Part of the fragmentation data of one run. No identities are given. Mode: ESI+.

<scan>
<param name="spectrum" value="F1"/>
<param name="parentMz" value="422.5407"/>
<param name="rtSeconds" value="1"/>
<mz>86.976 98.976 100.991 112.991 131.003 134.998 149.012 167.024 393.974 413.976</mz>
<intensity>0.10 0.17 0.10 0.16 0.90 0.12 1.00 0.66 0.16 0.09</intensity>
</scan>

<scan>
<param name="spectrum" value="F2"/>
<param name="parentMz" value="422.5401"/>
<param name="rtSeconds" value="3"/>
<mz>98.976 131.003 149.013 167.025 168.024 289.949 331.958 393.974 413.971 415.969</mz>
<intensity>0.14 1.00 0.93 0.67 0.14 0.16 0.14 0.13 0.13 0.19</intensity>
</scan>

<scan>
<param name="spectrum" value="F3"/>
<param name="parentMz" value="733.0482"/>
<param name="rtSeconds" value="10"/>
<mz>115.040 131.002 149.013 167.023 377.020 602.017 622.027 623.036 644.012 645.019</mz>
<intensity>0.09 0.25 0.52 0.28 0.23 0.13 1.00 0.16 0.30 0.09</intensity>
</scan>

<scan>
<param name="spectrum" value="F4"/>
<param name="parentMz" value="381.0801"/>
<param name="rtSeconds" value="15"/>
<mz>156.037 165.044 191.038 192.047 200.045 201.053 202.061 203.054 205.069 381.080</mz>
<intensity>0.12 0.06 0.07 0.09 0.22 0.31 0.22 1.00 0.18 0.34</intensity>
</scan>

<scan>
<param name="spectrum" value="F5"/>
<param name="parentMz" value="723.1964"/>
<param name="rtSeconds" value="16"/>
<mz>381.080 382.083 383.084</mz>
<intensity>1.00 0.14 0.10</intensity>
</scan>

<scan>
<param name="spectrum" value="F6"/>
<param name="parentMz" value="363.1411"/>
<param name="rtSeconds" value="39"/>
<mz>86.036 127.039 150.053 185.044 203.053 260.103 278.113 279.121 304.094 305.097</mz>
<intensity>0.18 0.08 0.08 0.11 0.65 0.40 0.37 0.12 1.00 0.12</intensity>
</scan>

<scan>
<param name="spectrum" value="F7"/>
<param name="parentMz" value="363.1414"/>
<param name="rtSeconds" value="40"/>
<mz>86.036 183.100 185.041 203.052 205.070 260.104 278.115 279.120 304.094 305.097</mz>
<intensity>0.12 0.10 0.13 0.32 0.08 0.23 0.38 0.06 1.00 0.17</intensity>
</scan>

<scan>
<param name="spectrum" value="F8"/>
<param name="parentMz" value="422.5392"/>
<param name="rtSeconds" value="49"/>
<mz>97.029 131.002 149.013 167.022 203.027 203.050</mz>
<intensity>0.22 0.97 1.00 0.45 0.29 0.24</intensity>
</scan>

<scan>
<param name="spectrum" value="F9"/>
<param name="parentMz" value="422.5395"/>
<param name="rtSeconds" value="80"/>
<mz>112.993 116.988 131.003 149.012 150.014 153.010 167.023 257.034</mz>
<intensity>0.12 0.12 1.00 0.62 0.13 0.14 0.57 0.13</intensity>
</scan>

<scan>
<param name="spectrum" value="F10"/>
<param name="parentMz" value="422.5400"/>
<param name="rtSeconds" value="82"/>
<mz>98.977 131.002 134.997 149.013 167.023 259.014 393.973</mz>
<intensity>0.12 0.98 0.16 1.00 0.63 0.14 0.14</intensity>
</scan>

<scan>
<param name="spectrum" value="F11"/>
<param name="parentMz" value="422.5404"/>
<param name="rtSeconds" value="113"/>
<mz>112.995 119.003 131.002 149.013 158.998 167.023 185.030 205.049 249.075 415.971</mz>
<intensity>0.17 0.10 0.67 1.00 0.09 0.66 0.09 0.12 0.18 0.09</intensity>
</scan>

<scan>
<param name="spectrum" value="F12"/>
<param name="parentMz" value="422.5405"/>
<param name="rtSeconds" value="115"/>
<mz>112.992 131.002 149.013 167.023 245.936 249.071 295.060 393.972</mz>
<intensity>0.27 0.88 1.00 0.54 0.13 0.26 0.14 0.26</intensity>
</scan>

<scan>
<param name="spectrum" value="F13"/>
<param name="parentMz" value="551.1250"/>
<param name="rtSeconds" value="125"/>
<mz>135.045 145.030 163.040 164.042 273.031 393.054 405.071 411.060 412.063 429.072</mz>
<intensity>0.05 0.04 1.00 0.08 0.06 0.04 0.04 0.11 0.03 0.14</intensity>
</scan>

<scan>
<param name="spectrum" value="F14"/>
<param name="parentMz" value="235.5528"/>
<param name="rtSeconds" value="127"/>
<mz>89.039 117.033 135.045 143.002 145.029 161.013 163.039 164.044 179.023 231.019</mz>
<intensity>0.16 0.19 0.39 0.13 0.21 0.15 1.00 0.14 0.09 0.10</intensity>
</scan>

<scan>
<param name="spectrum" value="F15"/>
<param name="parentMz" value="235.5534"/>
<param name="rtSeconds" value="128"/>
<mz>89.039 117.036 135.045 143.003 145.029 161.014 163.040 164.041 185.013 231.017</mz>
<intensity>0.21 0.27 0.56 0.20 0.27 0.21 1.00 0.10 0.10 0.15</intensity>
</scan>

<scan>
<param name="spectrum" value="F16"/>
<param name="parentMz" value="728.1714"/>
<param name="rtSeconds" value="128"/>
<mz>163.040 164.043 355.103 374.078 375.126 377.085 378.088 411.062 429.073 585.114</mz>
<intensity>0.78 0.08 0.07 0.11 0.06 1.00 0.12 0.04 0.05 0.07</intensity>
</scan>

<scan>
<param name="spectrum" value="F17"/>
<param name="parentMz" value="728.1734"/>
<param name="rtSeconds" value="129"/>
<mz>163.040 164.043 355.103 374.077 377.085 378.088 411.062 429.070 551.124 585.116</mz>
<intensity>0.82 0.07 0.08 0.14 1.00 0.13 0.04 0.04 0.03 0.06</intensity>
</scan>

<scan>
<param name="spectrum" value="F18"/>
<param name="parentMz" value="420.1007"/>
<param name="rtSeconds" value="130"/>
<mz>135.043 145.030 163.040 164.044 231.019 249.029 250.052 273.028 393.049 411.065</mz>
<intensity>0.08 0.06 1.00 0.09 0.07 0.05 0.04 0.12 0.05 0.08</intensity>
</scan>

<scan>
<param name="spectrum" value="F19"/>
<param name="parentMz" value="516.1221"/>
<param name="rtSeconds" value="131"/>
<mz>135.046 163.040 164.044 231.018 249.025 255.021 273.029 341.055 411.059 429.078</mz>
<intensity>0.07 1.00 0.09 0.09 0.07 0.06 0.10 0.05 0.10 0.18</intensity>
</scan>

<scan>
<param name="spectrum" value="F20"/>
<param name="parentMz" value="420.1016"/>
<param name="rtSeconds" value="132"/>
<mz>135.044 145.029 149.013 163.040 164.043 167.024 231.021 250.054 273.032 411.062</mz>
<intensity>0.11 0.14 0.09 1.00 0.10 0.06 0.09 0.05 0.08 0.05</intensity>
</scan>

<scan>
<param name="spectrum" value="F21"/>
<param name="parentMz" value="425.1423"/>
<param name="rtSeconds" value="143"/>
<mz>85.027 100.989 131.003 133.066 149.013 165.096 167.022 183.102 293.097 425.141</mz>
<intensity>0.10 0.10 0.71 0.09 0.67 0.18 0.24 0.12 0.12 1.00</intensity>
</scan>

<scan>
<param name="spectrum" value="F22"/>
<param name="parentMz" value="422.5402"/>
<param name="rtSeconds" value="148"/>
<mz>131.002 147.045 149.013 167.024 187.039 189.009 235.057 274.071 295.060 309.070</mz>
<intensity>1.00 0.60 0.79 0.29 0.21 0.17 0.25 0.30 0.35 0.24</intensity>
</scan>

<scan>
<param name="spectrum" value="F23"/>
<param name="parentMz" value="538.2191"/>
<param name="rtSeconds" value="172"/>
<mz>163.039 207.140 213.053 234.990 248.093 291.037 361.094 363.132 458.200 477.166</mz>
<intensity>0.65 0.41 0.84 0.33 0.90 0.33 1.00 0.39 0.33 0.40</intensity>
</scan>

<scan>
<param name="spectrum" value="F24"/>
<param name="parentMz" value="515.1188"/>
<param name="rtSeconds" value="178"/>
<mz>207.139 249.055 277.054 279.064 295.059 296.062 305.047 323.056 324.060 339.055</mz>
<intensity>0.13 0.13 0.07 0.07 0.68 0.14 0.07 1.00 0.21 0.08</intensity>
</scan>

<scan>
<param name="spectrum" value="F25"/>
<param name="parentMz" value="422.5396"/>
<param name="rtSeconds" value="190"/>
<mz>112.992 123.116 131.002 149.012 165.093 167.023 202.110 245.937 249.099 377.017</mz>
<intensity>0.14 0.16 0.79 1.00 0.15 0.48 0.18 0.13 0.13 0.15</intensity>
</scan>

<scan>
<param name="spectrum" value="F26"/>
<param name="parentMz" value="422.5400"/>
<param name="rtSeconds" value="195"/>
<mz>131.003 149.012 161.098 163.041 165.092 167.023 321.123 365.151 419.193 420.195</mz>
<intensity>0.79 0.94 0.53 0.30 0.51 0.58 0.34 0.38 0.27 1.00</intensity>
</scan>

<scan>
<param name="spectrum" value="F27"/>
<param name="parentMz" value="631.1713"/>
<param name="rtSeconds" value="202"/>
<mz>124.088 252.065 253.074 254.080 270.077 271.081 292.028 334.038 335.042 439.108</mz>
<intensity>0.54 0.19 0.40 0.13 0.85 0.16 0.13 1.00 0.18 0.23</intensity>
</scan>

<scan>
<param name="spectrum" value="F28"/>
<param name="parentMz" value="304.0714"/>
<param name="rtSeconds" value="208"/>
<mz>107.050 137.025 153.020 169.051 175.034 201.057 225.006 229.049 243.020 257.044</mz>
<intensity>1.00 0.28 0.47 0.25 0.31 0.29 0.24 0.65 0.62 0.42</intensity>
</scan>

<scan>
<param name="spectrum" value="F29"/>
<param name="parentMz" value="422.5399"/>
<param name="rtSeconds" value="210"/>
<mz>112.991 131.003 143.096 145.052 149.014 167.024 202.107 303.044 377.022 393.976</mz>
<intensity>0.14 0.54 0.14 0.13 1.00 0.32 0.09 0.09 0.12 0.12</intensity>
</scan>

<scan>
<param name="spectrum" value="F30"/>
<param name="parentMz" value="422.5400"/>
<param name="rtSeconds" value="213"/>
<mz>98.975 131.003 143.096 149.013 159.068 167.024 202.110 215.118 216.121 331.957</mz>
<intensity>0.13 0.97 0.24 1.00 0.18 0.58 0.24 0.15 0.20 0.13</intensity>
</scan>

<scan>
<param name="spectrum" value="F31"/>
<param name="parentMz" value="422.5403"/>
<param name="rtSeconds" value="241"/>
<mz>98.977 112.989 119.003 131.003 134.992 149.013 167.023 223.051 331.952 415.971</mz>
<intensity>0.17 0.14 0.09 0.82 0.09 1.00 0.55 0.10 0.14 0.13</intensity>
</scan>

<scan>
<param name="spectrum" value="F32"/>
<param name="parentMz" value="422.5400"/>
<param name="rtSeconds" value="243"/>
<mz>98.976 112.992 131.002 149.013 167.023 219.019 223.049 377.016 393.968 415.978</mz>
<intensity>0.14 0.21 0.89 1.00 0.64 0.10 0.20 0.09 0.13 0.09</intensity>
</scan>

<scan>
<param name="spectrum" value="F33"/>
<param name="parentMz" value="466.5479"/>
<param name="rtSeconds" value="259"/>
<mz>131.001 149.013 167.024 170.997 189.010 237.028 239.045 257.055</mz>
<intensity>0.75 1.00 0.67 0.87 0.78 0.36 0.35 0.37</intensity>
</scan>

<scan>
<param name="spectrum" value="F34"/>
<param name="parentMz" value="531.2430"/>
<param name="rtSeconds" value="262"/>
<mz>223.054 353.043 399.194 531.241</mz>
<intensity>0.03 0.04 0.04 1.00</intensity>
</scan>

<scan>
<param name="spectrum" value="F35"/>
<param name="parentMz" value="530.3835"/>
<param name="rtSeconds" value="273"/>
<mz>131.001 167.027 173.134 219.017 279.038 299.004 365.014 512.373 530.385</mz>
<intensity>0.04 0.04 0.03 0.04 0.04 0.05 0.03 0.05 1.00</intensity>
</scan>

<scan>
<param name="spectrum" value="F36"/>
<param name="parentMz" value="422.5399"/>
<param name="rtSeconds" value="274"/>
<mz>98.977 112.990 131.004 149.014 167.023 223.049 331.958 351.965 393.974 413.971</mz>
<intensity>0.14 0.15 0.90 1.00 0.59 0.14 0.17 0.13 0.13 0.17</intensity>
</scan>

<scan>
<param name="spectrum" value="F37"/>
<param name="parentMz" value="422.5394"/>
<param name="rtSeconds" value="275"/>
<mz>98.976 112.993 131.003 149.012 167.024 189.008 223.048 241.063 351.971 415.975</mz>
<intensity>0.08 0.10 1.00 0.71 0.46 0.07 0.08 0.15 0.08 0.12</intensity>
</scan>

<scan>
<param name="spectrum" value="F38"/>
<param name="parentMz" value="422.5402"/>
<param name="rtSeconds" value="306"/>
<mz>100.993 112.991 131.002 133.066 149.014 167.023 168.030 189.008 205.041 393.966</mz>
<intensity>0.13 0.09 1.00 0.38 0.97 0.40 0.10 0.12 0.10 0.10</intensity>
</scan>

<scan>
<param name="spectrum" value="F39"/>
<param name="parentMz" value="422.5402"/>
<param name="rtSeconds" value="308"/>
<mz>112.993 131.003 149.013 167.024 223.051 255.037 291.937 331.951 351.961 393.965</mz>
<intensity>0.17 0.85 1.00 0.68 0.24 0.13 0.12 0.23 0.14 0.17</intensity>
</scan>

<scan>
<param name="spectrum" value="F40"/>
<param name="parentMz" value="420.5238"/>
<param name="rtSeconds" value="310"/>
<mz>131.003 149.014 167.023 189.006 223.049 241.001</mz>
<intensity>0.70 1.00 0.40 0.11 0.25 0.11</intensity>
</scan>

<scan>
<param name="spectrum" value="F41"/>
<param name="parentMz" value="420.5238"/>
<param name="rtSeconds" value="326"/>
<mz>98.976 112.992 131.002 149.013 167.026 203.020 415.967</mz>
<intensity>0.39 0.17 0.96 1.00 0.67 0.15 0.25</intensity>
</scan>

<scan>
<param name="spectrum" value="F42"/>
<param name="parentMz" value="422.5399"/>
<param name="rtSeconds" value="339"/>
<mz>119.005 131.002 149.013 167.025 177.008 223.049 237.029</mz>
<intensity>0.15 0.83 1.00 0.69 0.21 0.31 0.22</intensity>
</scan>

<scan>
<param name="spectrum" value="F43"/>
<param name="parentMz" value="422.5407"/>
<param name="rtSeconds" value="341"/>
<mz>98.975 112.994 119.003 131.002 149.013 167.023 205.043 207.022 243.942 351.960</mz>
<intensity>0.14 0.12 0.18 1.00 0.96 0.33 0.14 0.12 0.13 0.12</intensity>
</scan>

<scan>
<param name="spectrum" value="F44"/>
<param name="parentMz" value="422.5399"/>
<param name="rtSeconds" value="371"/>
<mz>98.978 112.995 131.004 132.006 135.001 149.013 167.024 169.018 170.997 239.045</mz>
<intensity>0.16 0.15 0.60 0.16 0.15 1.00 0.41 0.16 0.22 0.25</intensity>
</scan>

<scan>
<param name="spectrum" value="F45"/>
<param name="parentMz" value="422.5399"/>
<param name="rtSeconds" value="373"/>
<mz>98.976 112.990 131.001 149.015 151.009 167.023 205.038 223.051 228.997</mz>
<intensity>0.27 0.40 0.68 0.88 0.22 1.00 0.24 0.26 0.22</intensity>
</scan>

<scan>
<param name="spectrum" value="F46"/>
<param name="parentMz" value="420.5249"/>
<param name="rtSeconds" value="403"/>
<mz>131.003 149.011 167.023 223.048 341.263</mz>
<intensity>0.73 1.00 0.45 0.22 0.36</intensity>
</scan>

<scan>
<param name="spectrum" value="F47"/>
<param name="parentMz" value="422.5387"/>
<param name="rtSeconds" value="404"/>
<mz>131.003 149.013 167.020 223.048</mz>
<intensity>1.00 0.85 0.54 0.22</intensity>
</scan>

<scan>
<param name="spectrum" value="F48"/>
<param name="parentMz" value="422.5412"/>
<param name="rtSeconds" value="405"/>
<mz>98.976 131.003 149.012 167.023 223.053</mz>
<intensity>0.18 1.00 0.69 0.48 0.17</intensity>
</scan>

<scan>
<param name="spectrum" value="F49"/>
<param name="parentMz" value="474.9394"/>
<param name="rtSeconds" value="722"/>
<mz>90.979 132.988 135.003 158.966 200.975 226.952 227.051 270.979 365.110 473.347</mz>
<intensity>0.09 0.25 1.00 0.23 0.18 0.20 0.08 0.11 0.08 0.17</intensity>
</scan>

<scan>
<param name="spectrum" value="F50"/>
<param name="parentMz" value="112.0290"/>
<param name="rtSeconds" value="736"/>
<mz>57.937 72.939 90.949 93.021 97.011 98.010 99.949 100.944 101.948 106.015</mz>
<intensity>0.37 0.92 1.00 0.54 0.47 0.38 0.68 0.34 0.56 0.44</intensity>
</scan>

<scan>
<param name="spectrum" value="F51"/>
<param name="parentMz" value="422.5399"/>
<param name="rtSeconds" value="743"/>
<mz>98.976 100.990 131.003 149.014 167.023 247.907 254.874 351.026 352.943 413.981</mz>
<intensity>0.13 0.12 1.00 0.86 0.48 0.14 0.10 0.11 0.11 0.10</intensity>
</scan>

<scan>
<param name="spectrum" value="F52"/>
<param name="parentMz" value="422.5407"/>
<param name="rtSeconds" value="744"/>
<mz>98.977 131.003 149.013 153.007 167.024 247.908 263.906 278.919 331.951 393.975</mz>
<intensity>0.17 1.00 0.88 0.12 0.48 0.28 0.10 0.13 0.11 0.16</intensity>
</scan>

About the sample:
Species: Malus domestica
Acquired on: maXis
Sample: material: apple cider; strain: Fuji
